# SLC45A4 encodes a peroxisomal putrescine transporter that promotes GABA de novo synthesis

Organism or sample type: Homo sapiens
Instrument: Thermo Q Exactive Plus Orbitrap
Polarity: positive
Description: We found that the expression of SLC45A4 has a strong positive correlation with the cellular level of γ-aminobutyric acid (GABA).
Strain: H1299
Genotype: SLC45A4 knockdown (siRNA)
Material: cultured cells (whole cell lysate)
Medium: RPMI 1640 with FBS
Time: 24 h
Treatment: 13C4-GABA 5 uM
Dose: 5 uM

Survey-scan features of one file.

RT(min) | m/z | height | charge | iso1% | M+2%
7.05 | 182.026 | 1.9e5 | - | - | -
7.05 | 142.035 | 1.6e5 | - | - | -
7.05 | 204.016 | 1.6e5 | - | - | -
7.05 | 186.043 | 1.3e5 | - | - | -
7.05 | 146.092 | 1.1e5 | - | - | -
7.05 | 207.078 | 5.4e4 | - | - | -
7.05 | 224.001 | 3.9e4 | - | - | -
7.05 | 302.196 | 3.8e4 | - | - | -
7.05 | 206.992 | 1.9e5 | - | - | -
7.05 | 143.995 | 1.9e5 | - | - | -
7.05 | 489.067 | 8.4e4 | - | - | -
7.05 | 157.974 | 8.0e4 | - | - | -
7.05 | 278.955 | 6.8e4 | - | - | -
7.05 | 439.041 | 5.5e4 | - | - | -
7.05 | 226.047 | 5.3e4 | - | - | -
7.05 | 290.029 | 4.1e4 | - | - | -
7.05 | 131.082 | 3.3e4 | - | - | -
7.06 | 189.018 | 5.9e4 | - | - | -
7.06 | 116.986 | 5.4e4 | - | - | -
7.06 | 325.019 | 4.5e4 | - | - | -
7.06 | 168.138 | 3.2e4 | - | - | -
7.06 | 90.111 | 2.2e5 | - | - | -
7.06 | 112.979 | 7.5e4 | - | - | -
7.06 | 358.012 | 6.1e4 | - | - | -
7.06 | 90.105 | 4.0e4 | - | - | -
7.06 | 342.034 | 3.8e4 | - | - | -
7.07 | 357.038 | 1.3e5 | - | - | -
7.07 | 240.002 | 4.4e4 | - | - | -
7.07 | 232.169 | 4.3e4 | - | - | -
7.07 | 531.005 | 3.9e4 | - | - | -
7.07 | 196.952 | 3.5e4 | - | - | -
7.07 | 140.999 | 3.2e4 | - | - | -
7.07 | 183.061 | 1.3e5 | - | - | -
7.07 | 281.029 | 9.2e4 | - | - | -
7.07 | 245.042 | 8.7e4 | - | - | -
7.07 | 256.964 | 8.2e4 | - | - | -
7.07 | 208.075 | 6.9e4 | - | - | -
7.07 | 186.024 | 4.7e4 | - | - | -
7.07 | 413.008 | 3.8e4 | - | - | -
7.08 | 373.016 | 2.5e5 | - | - | -
7.08 | 92.071 | 1.3e5 | - | - | -
7.08 | 282.013 | 1.0e5 | - | - | -
7.08 | 340.996 | 9.8e4 | - | - | -
7.08 | 97.992 | 7.8e4 | - | - | -
7.08 | 167.055 | 7.5e4 | - | - | -
7.08 | 316.062 | 4.7e4 | - | - | -
7.08 | 537.022 | 4.4e4 | - | - | -
7.08 | 195.044 | 4.2e4 | - | - | -
7.08 | 173.128 | 3.3e4 | - | - | -
7.09 | 139.018 | 1.1e5 | - | - | -
7.09 | 364.016 | 8.7e4 | - | - | -
7.09 | 202.019 | 5.1e4 | - | - | -
7.09 | 140.107 | 4.6e4 | - | - | -
7.09 | 379.993 | 1.7e5 | - | - | -
7.09 | 255.980 | 1.0e5 | - | - | -
7.09 | 297.007 | 7.9e4 | - | - | -
7.09 | 124.076 | 6.5e4 | - | - | -
7.09 | 239.019 | 5.4e4 | - | - | -
7.09 | 213.970 | 3.5e4 | - | - | -
7.09 | 337.983 | 3.5e4 | - | - | -
7.10 | 202.056 | 1.4e5 | - | - | -
7.10 | 299.970 | 1.1e5 | - | - | -
7.10 | 125.025 | 5.5e4 | - | - | -
7.10 | 496.956 | 5.2e4 | - | - | -
7.10 | 502.973 | 5.1e4 | - | - | -
7.10 | 237.978 | 5.1e4 | - | - | -
7.10 | 152.071 | 4.2e4 | - | - | -
7.10 | 322.006 | 3.8e4 | - | - | -
7.10 | 342.975 | 3.2e4 | - | - | -
7.10 | 177.007 | 9.2e4 | - | - | -
7.10 | 422.289 | 3.2e4 | - | - | -
7.11 | 166.048 | 3.6e4 | - | - | -
7.11 | 399.250 | 5.3e4 | - | - | -
7.11 | 455.979 | 3.5e4 | - | - | -
7.12 | 81.045 | 6.9e4 | - | - | -
7.14 | 101.108 | 8.4e4 | - | - | -
7.14 | 388.211 | 8.1e4 | - | - | -
7.14 | 184.133 | 3.9e4 | - | - | -
7.14 | 112.076 | 3.3e4 | - | - | -
7.15 | 217.118 | 3.2e4 | - | - | -
7.15 | 296.957 | 3.1e4 | - | - | -
7.16 | 125.071 | 7.6e4 | - | - | -
7.16 | 166.107 | 3.9e4 | - | - | -
7.17 | 74.061 | 1.3e5 | - | - | -
7.17 | 96.045 | 6.0e4 | - | - | -
7.17 | 141.066 | 3.7e4 | - | - | -
7.17 | 198.112 | 3.2e4 | - | - | -
7.17 | 194.117 | 1.1e5 | - | - | -
7.18 | 229.199 | 3.6e4 | - | - | -
7.19 | 144.102 | 4.8e4 | - | - | -
7.19 | 168.138 | 3.2e4 | - | - | -
7.20 | 135.085 | 9.3e4 | - | - | -
7.20 | 436.341 | 5.0e4 | - | - | -
7.20 | 266.174 | 3.2e4 | - | - | -
7.21 | 182.081 | 3.3e4 | - | - | -
7.21 | 130.069 | 6.5e4 | - | - | -
7.21 | 165.091 | 3.5e4 | - | - | -
7.22 | 322.018 | 4.5e4 | - | - | -
7.22 | 188.092 | 4.1e4 | - | - | -
7.22 | 234.917 | 3.2e4 | - | - | -
